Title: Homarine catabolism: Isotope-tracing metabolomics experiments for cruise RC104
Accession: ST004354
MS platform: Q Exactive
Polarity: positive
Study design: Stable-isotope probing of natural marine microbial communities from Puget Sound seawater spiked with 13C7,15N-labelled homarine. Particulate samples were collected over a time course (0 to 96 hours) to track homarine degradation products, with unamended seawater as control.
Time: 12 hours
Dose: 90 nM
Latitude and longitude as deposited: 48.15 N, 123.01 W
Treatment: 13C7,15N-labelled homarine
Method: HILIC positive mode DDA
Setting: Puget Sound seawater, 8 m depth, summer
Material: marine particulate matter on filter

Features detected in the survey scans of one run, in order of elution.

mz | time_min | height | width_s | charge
374.962 | 20.25 | 6.9e3 | 13 | -
197.972 | 20.27 | 1.3e4 | 38 | -
329.964 | 20.27 | 9.8e3 | 120 | -
73.078 | 20.27 | 9.6e3 | 7 | -
216.005 | 20.27 | 8.6e3 | 51 | -
361.919 | 20.27 | 8.2e3 | 7 | -
121.973 | 20.27 | 7.7e3 | 21 | -
311.955 | 20.27 | 6.5e3 | 11 | -
142.004 | 20.29 | 9.7e3 | 63 | -
183.081 | 20.29 | 7.5e3 | 52 | -
181.994 | 20.32 | 9.5e3 | 32 | -
123.066 | 20.34 | 9.4e3 | 52 | -
244.934 | 20.34 | 8.0e3 | 27 | -
197.017 | 20.34 | 6.9e3 | 16 | -
234.185 | 20.36 | 1.0e4 | 21 | -
524.896 | 20.36 | 9.7e3 | 97 | -
73.077 | 20.36 | 7.3e3 | 20 | -
128.071 | 20.36 | 6.7e3 | 16 | -
198.009 | 20.39 | 3.4e4 | 17 | -
498.915 | 20.39 | 1.1e4 | 121 | -
309.953 | 20.39 | 9.6e3 | 72 | -
191.957 | 20.39 | 7.0e3 | 9 | -
512.895 | 20.41 | 1.6e4 | 37 | -
354.977 | 20.41 | 6.8e3 | 31 | -
123.015 | 20.43 | 9.0e3 | 110 | -
259.020 | 20.43 | 8.7e3 | 42 | -
88.089 | 20.43 | 8.2e3 | 40 | -
252.144 | 20.46 | 7.5e3 | 10 | -
151.131 | 20.46 | 6.7e3 | 11 | -
123.055 | 20.46 | 6.6e3 | 11 | -
238.951 | 20.48 | 1.0e4 | 8 | -
470.938 | 20.48 | 7.7e3 | 42 | -
543.941 | 20.51 | 7.4e3 | 14 | -
331.010 | 20.53 | 1.1e4 | 57 | -
156.983 | 20.55 | 3.0e4 | 41 | -
127.017 | 20.55 | 6.6e3 | 14 | -
122.688 | 20.57 | 1.3e4 | 40 | -
436.342 | 20.57 | 1.2e4 | 23 | -
308.990 | 20.57 | 1.0e4 | 34 | -
414.945 | 20.57 | 9.1e3 | 13 | -
142.048 | 20.60 | 1.4e4 | 48 | -
147.008 | 20.60 | 9.3e3 | 13 | -
141.006 | 20.60 | 8.6e3 | 28 | -
203.955 | 20.60 | 7.8e3 | 48 | -
199.996 | 20.60 | 7.0e3 | 49 | -
210.058 | 20.62 | 1.8e4 | 42 | -
112.051 | 20.62 | 1.2e4 | 14 | -
142.123 | 20.62 | 6.5e3 | 31 | -
214.902 | 20.65 | 8.6e3 | 33 | -
180.997 | 20.65 | 7.5e3 | 40 | -
179.054 | 20.67 | 1.1e4 | 14 | -
409.984 | 20.67 | 8.5e3 | 37 | -
110.060 | 20.67 | 7.9e3 | 18 | -
244.191 | 20.67 | 6.9e3 | 9 | -
203.006 | 20.69 | 9.3e3 | 111 | -
149.060 | 20.69 | 9.0e3 | 34 | -
142.996 | 20.69 | 8.8e3 | 28 | -
101.079 | 20.69 | 8.4e3 | 20 | -
301.952 | 20.72 | 1.0e4 | 111 | -
192.954 | 20.72 | 1.0e4 | 99 | -
99.092 | 20.72 | 8.5e3 | 30 | -
242.996 | 20.72 | 8.2e3 | 33 | -
202.997 | 20.72 | 7.9e3 | 35 | -
332.279 | 20.72 | 7.6e3 | 16 | -
273.253 | 20.74 | 2.1e4 | 80 | -
136.971 | 20.74 | 1.4e4 | 101 | -
295.977 | 20.74 | 9.0e3 | 14 | -
300.965 | 20.74 | 8.4e3 | 10 | -
142.048 | 20.76 | 1.5e4 | 9 | -
439.994 | 20.76 | 1.3e4 | 31 | -
222.952 | 20.76 | 1.1e4 | 34 | -
109.076 | 20.76 | 9.8e3 | 38 | -
418.952 | 20.76 | 9.0e3 | 52 | -
117.102 | 20.76 | 7.7e3 | 23 | -
230.084 | 20.76 | 7.2e3 | 26 | -
103.551 | 20.76 | 7.0e3 | 23 | -
172.116 | 20.79 | 9.3e3 | 23 | -
543.941 | 20.79 | 7.8e3 | 16 | -
324.216 | 20.81 | 1.1e4 | 42 | -
74.531 | 20.81 | 9.1e3 | 20 | -
648.884 | 20.81 | 7.8e3 | 37 | -
71.069 | 20.84 | 1.3e4 | 32 | -
663.861 | 20.84 | 9.0e3 | 32 | -
259.008 | 20.84 | 8.2e3 | 23 | -
226.180 | 20.84 | 7.5e3 | 13 | -
259.020 | 20.84 | 7.1e3 | 20 | -
200.045 | 20.84 | 6.9e3 | 46 | -
198.009 | 20.86 | 3.7e4 | 16 | -
163.075 | 20.86 | 8.2e3 | 69 | -
151.131 | 20.86 | 7.9e3 | 31 | -
500.947 | 20.86 | 7.6e3 | 21 | -
374.962 | 20.86 | 7.4e3 | 23 | -
523.895 | 20.88 | 1.7e4 | 149 | -
213.281 | 20.88 | 9.9e3 | 33 | -
241.022 | 20.88 | 7.3e3 | 19 | -
436.342 | 20.91 | 2.6e4 | 9 | -
319.114 | 20.91 | 1.4e4 | 16 | -
243.206 | 20.91 | 8.8e3 | 13 | -
332.279 | 20.91 | 8.7e3 | 16 | -
75.094 | 20.91 | 8.0e3 | 38 | -
197.017 | 20.91 | 7.5e3 | 11 | -
260.997 | 20.91 | 6.6e3 | 17 | -
495.883 | 20.93 | 1.1e4 | 29 | -
269.974 | 20.96 | 1.1e4 | 82 | -
197.972 | 20.96 | 1.0e4 | 14 | -
121.973 | 20.96 | 7.9e3 | 26 | -
315.003 | 20.96 | 7.2e3 | 54 | -
324.968 | 20.96 | 6.6e3 | 24 | -
178.122 | 20.98 | 1.0e4 | 36 | -
223.050 | 20.98 | 9.2e3 | 161 | -
394.006 | 20.98 | 7.3e3 | 14 | -
345.915 | 20.98 | 7.1e3 | 31 | -
180.073 | 21.00 | 1.3e4 | 33 | -
647.883 | 21.00 | 1.1e4 | 130 | -
109.076 | 21.00 | 6.6e3 | 14 | -
238.951 | 21.03 | 8.5e3 | 34 | -
74.033 | 21.03 | 8.2e3 | 11 | -
188.923 | 21.03 | 8.1e3 | 82 | -
289.984 | 21.03 | 7.7e3 | 30 | -
239.985 | 21.05 | 3.5e4 | 503 | -
279.159 | 21.05 | 1.4e4 | 89 | -
254.965 | 21.05 | 1.1e4 | 379 | -
110.060 | 21.05 | 6.9e3 | 11 | -
196.975 | 21.07 | 9.6e3 | 94 | -
162.128 | 21.07 | 8.0e3 | 32 | -
184.037 | 21.07 | 7.7e3 | 36 | -
98.989 | 21.07 | 6.6e3 | 21 | -
99.971 | 21.10 | 1.2e4 | 131 | -
123.015 | 21.10 | 9.6e3 | 42 | -
434.929 | 21.10 | 8.6e3 | 83 | -
200.005 | 21.10 | 8.2e3 | 11 | -
238.035 | 21.10 | 8.0e3 | 17 | -
213.282 | 21.10 | 7.8e3 | 23 | -
149.060 | 21.14 | 7.9e3 | 19 | -
642.887 | 21.16 | 8.3e3 | 24 | -
141.006 | 21.16 | 7.7e3 | 38 | -
244.190 | 21.16 | 6.9e3 | 14 | -
157.133 | 21.19 | 8.4e3 | 9 | -
324.217 | 21.19 | 7.4e3 | 14 | -
286.985 | 21.19 | 7.2e3 | 12 | -
208.191 | 21.19 | 6.5e3 | 27 | -
330.975 | 21.21 | 6.8e3 | 9 | -
229.199 | 21.23 | 1.0e4 | 25 | -
245.020 | 21.23 | 8.9e3 | 39 | -
74.531 | 21.23 | 8.9e3 | 24 | -
179.064 | 21.23 | 7.6e3 | 24 | -
374.962 | 21.26 | 7.0e3 | 22 | -
140.082 | 21.26 | 6.9e3 | 11 | -
165.030 | 21.26 | 6.8e3 | 14 | -
198.009 | 21.28 | 3.3e4 | 24 | -
156.982 | 21.28 | 2.2e4 | 7 | -
123.394 | 21.30 | 1.3e4 | 22 | -
252.144 | 21.30 | 8.5e3 | 22 | -
109.101 | 21.30 | 8.0e3 | 26 | -
319.114 | 21.33 | 1.1e4 | 130 | -
158.154 | 21.33 | 1.1e4 | 28 | -
123.065 | 21.33 | 9.8e3 | 50 | -
125.107 | 21.33 | 8.3e3 | 53 | -
649.882 | 21.33 | 7.7e3 | 26 | -
289.958 | 21.33 | 6.9e3 | 39 | -
240.985 | 21.35 | 1.0e4 | 28 | -
153.051 | 21.35 | 9.0e3 | 10 | -
219.989 | 21.37 | 3.8e4 | 10 | -
62.982 | 21.37 | 3.1e4 | 5 | -
156.991 | 21.37 | 3.0e4 | 5 | -
162.929 | 21.37 | 2.2e4 | 8 | -
244.934 | 21.37 | 2.0e4 | 10 | -
244.024 | 21.37 | 1.6e4 | 11 | -
132.102 | 21.37 | 1.5e4 | 18 | -
199.169 | 21.37 | 1.3e4 | 149 | -
222.952 | 21.37 | 1.2e4 | 20 | -
225.984 | 21.37 | 1.2e4 | 60 | -
164.080 | 21.37 | 1.2e4 | 8 | -
416.978 | 21.37 | 9.0e3 | 33 | -
178.963 | 21.37 | 8.2e3 | 20 | -
181.994 | 21.37 | 8.0e3 | 53 | -
122.970 | 21.37 | 7.9e3 | 26 | -
117.139 | 21.37 | 7.6e3 | 12 | -
361.919 | 21.40 | 8.1e3 | 11 | -
181.163 | 21.40 | 7.9e3 | 25 | -
181.939 | 21.40 | 7.6e3 | 14 | -
289.984 | 21.40 | 7.4e3 | 18 | -
122.688 | 21.42 | 1.6e4 | 23 | -
343.295 | 21.42 | 9.9e3 | 64 | -
214.902 | 21.42 | 8.8e3 | 23 | -
164.612 | 21.42 | 8.4e3 | 23 | -
226.053 | 21.42 | 7.7e3 | 38 | -
117.102 | 21.42 | 7.7e3 | 28 | -
345.915 | 21.42 | 7.4e3 | 15 | -
142.048 | 21.46 | 1.9e4 | 25 | -
498.915 | 21.46 | 1.1e4 | 32 | -
73.078 | 21.46 | 9.7e3 | 46 | -
178.082 | 21.46 | 9.0e3 | 18 | -
88.089 | 21.46 | 8.7e3 | 21 | -
107.086 | 21.46 | 6.7e3 | 22 | -
308.957 | 21.49 | 7.1e3 | 17 | -
198.009 | 21.51 | 3.2e4 | 18 | -
89.060 | 21.51 | 1.1e4 | 118 | -
74.531 | 21.51 | 8.1e3 | 18 | -
123.055 | 21.54 | 8.1e3 | 17 | -
256.975 | 21.54 | 7.7e3 | 33 | -
418.952 | 21.56 | 1.0e4 | 21 | -
83.039 | 21.56 | 9.2e3 | 34 | -
329.964 | 21.56 | 7.0e3 | 14 | -
165.030 | 21.56 | 6.6e3 | 8 | -
121.973 | 21.58 | 7.9e3 | 19 | -
109.076 | 21.58 | 7.8e3 | 14 | -
181.163 | 21.58 | 7.8e3 | 23 | -
104.049 | 21.58 | 7.7e3 | 20 | -
142.048 | 21.60 | 1.6e4 | 10 | -
415.981 | 21.60 | 1.1e4 | 86 | -
112.051 | 21.60 | 8.9e3 | 32 | -
330.975 | 21.60 | 7.9e3 | 39 | -
409.984 | 21.60 | 7.8e3 | 14 | -
353.981 | 21.65 | 8.1e3 | 30 | -
151.131 | 21.65 | 7.8e3 | 48 | -
312.016 | 21.65 | 7.7e3 | 18 | -
98.985 | 21.65 | 7.4e3 | 19 | -
214.971 | 21.65 | 7.2e3 | 14 | -
295.978 | 21.67 | 1.1e4 | 19 | -
289.000 | 21.67 | 1.0e4 | 28 | -
187.126 | 21.67 | 9.0e3 | 36 | -
181.994 | 21.67 | 7.3e3 | 18 | -
375.116 | 21.67 | 7.1e3 | 10 | -
361.919 | 21.67 | 6.6e3 | 15 | -
123.031 | 21.70 | 2.5e4 | 11 | -
223.096 | 21.70 | 1.9e4 | 249 | -
416.978 | 21.70 | 1.4e4 | 11 | -
495.883 | 21.70 | 8.8e3 | 33 | -
214.902 | 21.70 | 8.5e3 | 51 | -
144.043 | 21.70 | 7.8e3 | 11 | -
172.116 | 21.70 | 7.6e3 | 52 | -
253.952 | 21.70 | 7.5e3 | 43 | -
315.003 | 21.72 | 8.7e3 | 51 | -
216.005 | 21.72 | 7.4e3 | 19 | -
198.009 | 21.74 | 3.6e4 | 22 | -
324.968 | 21.74 | 8.7e3 | 7 | -
518.892 | 21.74 | 7.9e3 | 11 | -
164.053 | 21.76 | 1.2e4 | 8 | -
201.001 | 21.76 | 1.1e4 | 42 | -
150.027 | 21.76 | 9.5e3 | 21 | -
188.923 | 21.76 | 8.2e3 | 22 | -
88.089 | 21.76 | 8.0e3 | 11 | -
142.996 | 21.76 | 8.0e3 | 61 | -
186.944 | 21.79 | 2.9e4 | 5 | -
226.180 | 21.79 | 1.9e4 | 8 | -
142.048 | 21.81 | 1.6e4 | 29 | -
256.263 | 21.81 | 8.6e3 | 66 | -
141.006 | 21.81 | 8.5e3 | 10 | -
242.996 | 21.81 | 8.3e3 | 68 | -
117.102 | 21.81 | 6.7e3 | 11 | -
123.015 | 21.83 | 9.8e3 | 29 | -
543.941 | 21.83 | 7.8e3 | 51 | -
213.281 | 21.83 | 7.7e3 | 48 | -
198.009 | 21.86 | 3.1e4 | 19 | -
125.107 | 21.86 | 8.6e3 | 47 | -
112.087 | 21.88 | 8.2e3 | 33 | -
649.881 | 21.88 | 7.1e3 | 26 | -
83.086 | 21.88 | 6.9e3 | 25 | -
558.917 | 21.90 | 1.2e4 | 258 | -
344.955 | 21.90 | 9.9e3 | 88 | -
196.975 | 21.90 | 8.8e3 | 33 | -
324.217 | 21.90 | 8.4e3 | 81 | -
300.965 | 21.90 | 7.5e3 | 18 | -
122.071 | 21.90 | 6.8e3 | 14 | -
161.107 | 21.92 | 8.3e3 | 33 | -
136.950 | 21.92 | 6.8e3 | 19 | -
216.005 | 21.92 | 6.5e3 | 7 | -
244.191 | 21.95 | 1.0e4 | 60 | -
125.047 | 21.95 | 9.9e3 | 165 | -
184.037 | 21.95 | 9.0e3 | 21 | -
203.955 | 21.95 | 8.3e3 | 30 | -
358.201 | 21.95 | 8.2e3 | 11 | -
220.990 | 21.95 | 8.2e3 | 14 | -
88.089 | 21.95 | 7.8e3 | 11 | -
144.043 | 21.95 | 6.9e3 | 10 | -
156.983 | 21.97 | 1.9e4 | 12 | -
308.990 | 21.97 | 8.2e3 | 29 | -
73.078 | 21.97 | 7.8e3 | 14 | -
305.956 | 21.97 | 7.3e3 | 11 | -
289.958 | 21.99 | 1.2e4 | 55 | -
225.984 | 21.99 | 1.1e4 | 19 | -
178.963 | 21.99 | 7.3e3 | 55 | -
62.982 | 22.02 | 2.9e4 | 14 | -
165.030 | 22.02 | 8.8e3 | 9 | -
245.020 | 22.02 | 7.5e3 | 21 | -
158.154 | 22.04 | 9.2e3 | 62 | -
168.069 | 22.06 | 9.0e3 | 11 | -
186.944 | 22.09 | 2.4e4 | 45 | -
177.055 | 22.09 | 1.8e4 | 262 | -
117.066 | 22.09 | 1.1e4 | 86 | -
123.066 | 22.09 | 8.7e3 | 65 | -
244.023 | 22.11 | 8.9e3 | 32 | -
141.006 | 22.11 | 8.2e3 | 22 | -
302.925 | 22.11 | 7.8e3 | 18 | -
200.034 | 22.11 | 7.6e3 | 33 | -
115.557 | 22.13 | 1.3e4 | 12 | -
426.948 | 22.13 | 7.0e3 | 11 | -
329.964 | 22.15 | 1.2e4 | 36 | -
96.045 | 22.15 | 1.1e4 | 69 | -
122.970 | 22.15 | 8.9e3 | 7 | -
123.049 | 22.18 | 2.8e4 | 19 | -
309.954 | 22.18 | 8.4e3 | 43 | -
102.067 | 22.18 | 6.9e3 | 14 | -
142.048 | 22.20 | 1.6e4 | 14 | -
117.102 | 22.20 | 7.6e3 | 16 | -
648.884 | 22.20 | 7.2e3 | 15 | -
123.394 | 22.22 | 1.4e4 | 29 | -
122.688 | 22.22 | 1.4e4 | 62 | -
88.089 | 22.22 | 7.0e3 | 14 | -
163.525 | 22.22 | 6.8e3 | 48 | -
324.968 | 22.22 | 6.7e3 | 10 | -
343.295 | 22.25 | 9.9e3 | 25 | -
394.006 | 22.25 | 7.5e3 | 21 | -
181.994 | 22.27 | 9.1e3 | 32 | -
232.113 | 22.27 | 8.5e3 | 15 | -
109.076 | 22.27 | 8.2e3 | 19 | -
123.032 | 22.29 | 2.7e4 | 38 | -
127.073 | 22.29 | 2.6e4 | 58 | -
261.946 | 22.29 | 1.3e4 | 69 | -
203.955 | 22.29 | 7.9e3 | 47 | -
195.088 | 22.29 | 6.7e3 | 15 | -
164.053 | 22.31 | 1.2e4 | 15 | -
73.077 | 22.31 | 8.3e3 | 26 | -
226.053 | 22.31 | 7.9e3 | 18 | -
214.971 | 22.31 | 7.7e3 | 14 | -
74.093 | 22.31 | 7.2e3 | 15 | -
340.267 | 22.34 | 1.9e4 | 44 | -
142.004 | 22.34 | 1.2e4 | 102 | -
103.087 | 22.34 | 9.7e3 | 32 | -
88.089 | 22.34 | 7.3e3 | 6 | -
470.937 | 22.34 | 6.7e3 | 13 | -
153.051 | 22.36 | 9.1e3 | 90 | -
112.051 | 22.36 | 8.0e3 | 10 | -
198.009 | 22.38 | 3.1e4 | 12 | -
220.990 | 22.38 | 9.4e3 | 20 | -
498.914 | 22.38 | 9.0e3 | 27 | -
254.999 | 22.38 | 7.7e3 | 8 | -
174.124 | 22.38 | 7.7e3 | 11 | -
198.001 | 22.38 | 7.2e3 | 29 | -
142.048 | 22.40 | 1.5e4 | 10 | -
97.040 | 22.40 | 1.1e4 | 185 | -
525.893 | 22.40 | 9.0e3 | 77 | -
72.085 | 22.40 | 6.5e3 | 9 | -
145.108 | 22.43 | 1.2e4 | 68 | -
125.047 | 22.43 | 1.1e4 | 18 | -
150.027 | 22.43 | 9.6e3 | 34 | -
339.345 | 22.43 | 8.1e3 | 14 | -
91.030 | 22.45 | 1.5e4 | 59 | -
197.972 | 22.45 | 1.1e4 | 108 | -
243.207 | 22.45 | 8.3e3 | 40 | -
343.295 | 22.45 | 8.1e3 | 14 | -
226.180 | 22.48 | 9.5e3 | 19 | -
73.078 | 22.48 | 7.7e3 | 31 | -
244.934 | 22.50 | 1.5e4 | 41 | -
345.915 | 22.50 | 9.4e3 | 62 | -
238.951 | 22.50 | 7.8e3 | 45 | -
162.128 | 22.50 | 6.5e3 | 21 | -
107.086 | 22.52 | 7.9e3 | 10 | -
88.022 | 22.52 | 6.8e3 | 18 | -
156.983 | 22.54 | 2.6e4 | 47 | -
284.197 | 22.54 | 2.5e4 | 518 | -
101.108 | 22.54 | 8.6e3 | 48 | -
252.144 | 22.54 | 7.9e3 | 9 | -
392.287 | 22.56 | 2.6e4 | 7 | -
187.126 | 22.56 | 9.5e3 | 57 | -
87.056 | 22.56 | 9.2e3 | 18 | -
202.997 | 22.56 | 8.6e3 | 9 | -
289.984 | 22.56 | 8.1e3 | 14 | -
315.999 | 22.56 | 7.0e3 | 22 | -
317.078 | 22.56 | 7.0e3 | 15 | -
374.962 | 22.59 | 7.0e3 | 21 | -
123.112 | 22.61 | 9.4e3 | 7 | -
95.086 | 22.61 | 9.3e3 | 64 | -
495.883 | 22.61 | 8.5e3 | 41 | -
268.977 | 22.61 | 8.0e3 | 12 | -
112.087 | 22.61 | 7.9e3 | 43 | -
115.060 | 22.61 | 6.6e3 | 17 | -
168.050 | 22.64 | 1.0e4 | 123 | -
359.138 | 22.64 | 6.7e3 | 16 | -
88.089 | 22.66 | 9.6e3 | 25 | -
132.149 | 22.66 | 8.9e3 | 16 | -
142.123 | 22.66 | 8.1e3 | 55 | -
161.107 | 22.68 | 1.1e4 | 12 | -
415.981 | 22.68 | 9.9e3 | 37 | -
166.073 | 22.68 | 8.4e3 | 13 | -
178.082 | 22.68 | 6.9e3 | 50 | -
157.134 | 22.68 | 6.6e3 | 40 | -
161.041 | 22.70 | 7.4e3 | 19 | -
104.049 | 22.73 | 1.0e4 | 48 | -
180.997 | 22.73 | 9.8e3 | 79 | -
184.032 | 22.73 | 8.5e3 | 29 | -
142.996 | 22.75 | 1.0e4 | 25 | -
544.938 | 22.75 | 9.2e3 | 76 | -
105.074 | 22.75 | 7.9e3 | 18 | -
238.035 | 22.75 | 7.5e3 | 14 | -
181.994 | 22.75 | 7.4e3 | 24 | -
200.034 | 22.77 | 7.0e3 | 20 | -
193.134 | 22.77 | 6.6e3 | 14 | -
198.009 | 22.80 | 3.6e4 | 26 | -
